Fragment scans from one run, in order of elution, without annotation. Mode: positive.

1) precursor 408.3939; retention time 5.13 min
strong (>30%): 408.393 391.283 149.022
medium (5-30%): 279.158 167.033
weak (<5%): 261.146 121.030 113.132 59.064 57.070

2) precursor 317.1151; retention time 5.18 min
strong (>30%): 317.116
medium (5-30%): 256.968
weak (<5%): 300.259 300.149 282.249 275.183 146.083 128.950 102.091 98.978 88.115 59.063

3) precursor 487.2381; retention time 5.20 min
strong (>30%): 417.156
medium (5-30%): 470.405 361.100 338.862 209.081 165.039 97.075 59.065
weak (<5%): 305.030 301.139 147.112 121.095 88.113

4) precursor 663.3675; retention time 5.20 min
strong (>30%): 663.369
medium (5-30%): 646.491 607.376 568.120 556.097 490.038 401.990 301.146 184.077 59.062
weak (<5%): 540.059 463.991 219.169 135.068

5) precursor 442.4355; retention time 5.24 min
strong (>30%): 442.439 59.063
medium (5-30%): 425.404 425.388 425.346 407.392 407.251 88.115
weak (<5%): 425.371 384.317 277.298 102.131 71.086

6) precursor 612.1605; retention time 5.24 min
strong (>30%): 612.163 595.135 355.069 297.082 281.050
medium (5-30%): 373.081 371.099 299.061 266.998 223.063 207.031
weak (<5%): 265.021

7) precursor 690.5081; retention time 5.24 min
strong (>30%): 690.505 575.506 547.466
medium (5-30%): 673.485 672.537 672.518 630.449 588.176 547.492 311.252 220.178 184.073
weak (<5%): 672.567 571.383 559.058 443.276 393.106 257.214

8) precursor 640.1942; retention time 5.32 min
strong (>30%): 623.316
medium (5-30%): 622.312 567.256 511.188 510.188 455.130
weak (<5%): 566.250 511.170 510.218 454.122 337.178 335.167 301.145 280.112 279.116

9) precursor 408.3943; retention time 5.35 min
strong (>30%): 408.393 391.282 149.022
medium (5-30%): 279.161 167.032
weak (<5%): 391.363 261.143 113.131 71.085 57.073

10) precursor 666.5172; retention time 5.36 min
strong (>30%): 621.342 608.462
medium (5-30%): 666.524
weak (<5%): 590.456 415.181 184.072

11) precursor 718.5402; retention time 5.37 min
strong (>30%): 718.546 603.533 282.279
medium (5-30%): 700.541 577.514 575.497 539.507 339.285 184.075
weak (<5%): 701.536 701.503 660.504 659.393 631.458 574.486 521.473 308.295 88.113

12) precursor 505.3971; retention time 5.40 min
strong (>30%): 505.399
medium (5-30%): 503.777 487.451 59.062
weak (<5%): 417.034 392.306 85.102

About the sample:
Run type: pooled QC
Dataset: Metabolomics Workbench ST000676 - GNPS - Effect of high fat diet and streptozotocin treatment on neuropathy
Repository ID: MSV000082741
